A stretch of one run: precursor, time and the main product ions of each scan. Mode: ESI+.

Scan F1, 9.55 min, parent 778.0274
115.1095 16
693.5345 12
694.5247 12
696.0093 49
696.5130 37
697.0173 25
698.4876 100
698.9893 71
699.4838 21
699.9865 19
740.9702 12
775.0582 25
775.5587 20
776.0544 11

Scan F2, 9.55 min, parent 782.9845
337.1256 8
365.1373 8
697.3096 9
698.0049 9
698.4882 94
698.9919 100
699.4894 45
699.9976 31
700.4949 8
700.9875 8
748.2780 8
779.2322 10
780.5463 10
780.5834 10

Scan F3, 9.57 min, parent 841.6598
101.0959 8
115.1110 10
173.1541 25
231.1951 9
233.1736 13
291.2351 8
698.4949 9
698.9894 10
830.6067 10
838.6350 100
839.1355 79
839.3940 8
839.6394 68
840.1321 18

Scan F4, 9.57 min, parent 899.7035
99.0821 20
115.1137 11
117.0908 20
173.1532 31
175.1276 18
176.1466 11
231.1951 17
233.1727 10
269.7195 10
289.2401 10
896.6782 92
897.1810 100
897.6770 84
898.1904 62

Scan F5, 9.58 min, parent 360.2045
105.0323 24
107.9660 17
119.0889 5
149.0223 5
163.0749 100
164.0804 9
190.9067 5
192.9401 16
226.9527 6
269.2398 5
285.2842 6

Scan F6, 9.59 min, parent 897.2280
101.0930 23
115.0748 52
115.1112 63
117.0904 100
173.1537 74
185.1295 26
231.2016 36
233.1741 61
291.2216 60
831.0252 26
843.5723 27
854.6085 33
887.8096 29
894.8552 26

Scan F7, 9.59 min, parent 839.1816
107.9666 20
115.1113 46
117.0900 47
145.1165 20
173.1525 100
175.1378 28
231.1951 68
233.1734 38
296.1654 22
313.1996 26
365.1342 25
369.2557 29
623.7094 19
831.1262 21

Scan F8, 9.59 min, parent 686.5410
115.1106 32
117.0910 18
173.1528 71
174.1545 17
231.1938 26
233.1768 27
243.1756 15
269.7174 27
289.2364 18
298.7383 17
301.2163 19
356.7839 17
385.8110 17
685.0173 100

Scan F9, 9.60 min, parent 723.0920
115.1103 35
117.0908 100
173.1555 50
175.1334 25
233.1746 46
243.8515 20
298.7435 24
505.3069 19
714.5428 36
720.5386 35
720.8519 29
720.8892 30
721.2469 20
721.5504 31

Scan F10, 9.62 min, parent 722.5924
115.1087 49
117.0912 48
119.0844 27
173.1540 100
173.1826 25
231.1935 28
233.1718 55
269.7224 36
291.2183 26
685.0162 26
714.0309 79
714.5391 76
715.0429 29
715.5026 24

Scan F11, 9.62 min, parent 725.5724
115.1106 5
117.0917 9
173.1530 18
175.1331 7
231.1937 8
714.5370 5
716.5160 5
717.0191 4
722.5510 80
722.6519 5
723.0540 100
723.2591 5
723.5565 71
724.0607 30

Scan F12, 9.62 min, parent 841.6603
115.1114 18
173.1532 36
175.1328 6
231.1972 11
233.1733 7
289.2357 8
309.2220 6
830.1189 9
831.6376 6
838.5054 6
838.6320 100
839.1358 98
839.6385 61
840.1426 16

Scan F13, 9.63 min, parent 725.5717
115.1114 6
117.0920 3
173.1525 14
175.1338 3
231.1936 4
233.1755 5
714.0366 5
714.5416 7
722.5529 100
723.0551 96
723.5574 47
724.0567 14

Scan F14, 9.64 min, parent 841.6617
115.1104 8
117.0905 8
173.1540 18
175.1336 3
231.1953 5
233.1728 4
349.2533 4
739.4944 3
830.6203 5
837.6077 5
838.6374 74
839.1369 100
839.6379 39
840.1399 18

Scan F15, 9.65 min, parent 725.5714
115.1109 7
117.0905 7
173.1532 13
175.1326 3
231.1942 6
714.0369 4
714.5372 5
722.5532 88
723.0542 100
723.5560 60
724.0584 22

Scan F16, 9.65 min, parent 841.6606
115.1123 10
117.0918 8
173.1532 28
175.1336 4
185.1348 3
214.1576 3
231.1969 11
233.1731 9
289.2379 5
503.3591 3
838.6353 70
839.1367 100
839.6376 44
840.1358 26

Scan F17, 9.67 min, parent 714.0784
115.1110 46
117.0915 28
173.1521 100
231.1965 45
232.1981 32
233.1734 35
241.1945 22
269.7167 46
270.2207 30
301.2117 20
301.7167 21
347.2742 24
356.7818 36
710.5236 25

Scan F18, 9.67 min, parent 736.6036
115.1125 36
117.0911 22
173.1535 29
231.1951 19
302.2039 16
496.3466 14
699.4854 14
728.0767 26
733.0154 44
733.5219 100
734.0220 40
734.1783 15
734.5273 51
734.8249 14

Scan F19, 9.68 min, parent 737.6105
115.1102 36
117.0920 17
173.1507 36
203.1643 20
370.7803 17
728.0523 19
730.5305 22
733.5196 55
733.6343 22
734.0200 52
734.5209 81
734.9949 21
735.4980 100
735.9968 56

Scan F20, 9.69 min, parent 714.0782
115.1116 37
117.0894 51
173.1536 100
174.1600 29
175.1329 22
231.1945 39
233.1730 40
269.7169 21
291.2160 29
298.7403 29
299.2378 19
328.2624 19
330.2409 21
356.7823 25

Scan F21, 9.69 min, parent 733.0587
115.1122 49
173.1540 93
231.1940 49
233.1704 33
279.2385 29
284.8143 29
309.2713 30
510.7029 35
608.7457 34
727.9108 33
729.0107 100
729.5117 100
730.5439 37
731.0856 33

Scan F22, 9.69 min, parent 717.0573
115.1112 25
117.0900 16
173.1550 48
174.1536 10
231.1941 19
233.1743 21
269.7198 14
272.1964 13
298.7393 16
327.7597 13
714.0409 100
714.5402 77
715.0421 26
715.5428 20

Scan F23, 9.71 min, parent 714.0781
115.1105 46
117.0917 48
173.1534 100
174.1576 20
175.1336 33
231.1949 60
233.1734 39
269.7198 39
298.7421 25
299.2402 19
301.2151 17
327.7631 28
347.2802 32
356.7826 19

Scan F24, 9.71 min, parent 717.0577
115.1110 31
117.0913 30
173.1534 54
175.1337 16
231.1971 40
233.1743 22
269.7194 17
270.2191 12
327.7620 15
429.2841 14
714.0385 87
714.5419 100
715.0422 46
715.5464 17

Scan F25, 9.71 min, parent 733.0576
115.1113 34
131.1066 20
173.1529 68
175.1288 25
231.1966 33
353.2333 21
443.2798 25
724.5056 25
728.5065 29
728.5513 30
729.0155 99
729.5156 100
730.5291 52
731.5253 32

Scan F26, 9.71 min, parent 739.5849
99.0820 5
173.1526 10
175.1334 6
231.1938 4
291.2124 4
714.0518 4
735.4984 4
736.0026 7
736.5031 10
736.5679 100
737.0053 5
737.0694 98
737.5699 46
738.0756 18

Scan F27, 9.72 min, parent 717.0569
115.1124 19
117.0903 24
173.1534 78
175.1319 24
231.1960 45
233.1742 19
269.7194 26
289.2353 24
298.7385 30
327.7619 19
714.0402 100
714.5395 99
715.0426 45
715.5427 27

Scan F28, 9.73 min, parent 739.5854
115.1101 8
117.0898 5
173.1532 4
175.1374 3
728.5507 3
735.4928 7
735.9935 14
736.5005 6
736.5678 79
737.0045 5
737.0713 100
737.4980 4
737.5704 45
738.0720 17

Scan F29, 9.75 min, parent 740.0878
115.1113 7
117.0911 4
173.1531 11
175.1278 3
429.2817 4
728.5479 5
735.9978 7
736.4971 11
736.5665 47
736.9947 11
737.0678 100
737.5703 51
738.0691 13
738.5793 7

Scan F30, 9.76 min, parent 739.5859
115.1124 5
173.1532 11
735.4984 4
735.9967 8
736.5012 9
736.5678 75
737.0698 100
737.5726 36
738.0688 18

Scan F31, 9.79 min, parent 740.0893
115.1103 8
116.1136 6
117.0898 8
173.1544 7
231.2002 9
735.9962 7
736.4930 14
736.5677 62
736.8633 7
737.0010 14
737.0673 100
737.5730 62
738.0803 19
738.5716 12

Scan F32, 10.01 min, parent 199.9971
112.9560 11
114.9681 7
115.9770 13
117.9335 11
124.9659 12
128.9496 23
131.9739 14
135.9459 10
156.9714 9
158.9613 100
159.9650 10
160.9493 7
176.9673 29
177.9796 11

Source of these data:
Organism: Homo sapiens
Mass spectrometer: maXis
Preparation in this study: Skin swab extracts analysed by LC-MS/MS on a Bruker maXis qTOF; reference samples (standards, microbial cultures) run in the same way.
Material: skin swab
Dataset: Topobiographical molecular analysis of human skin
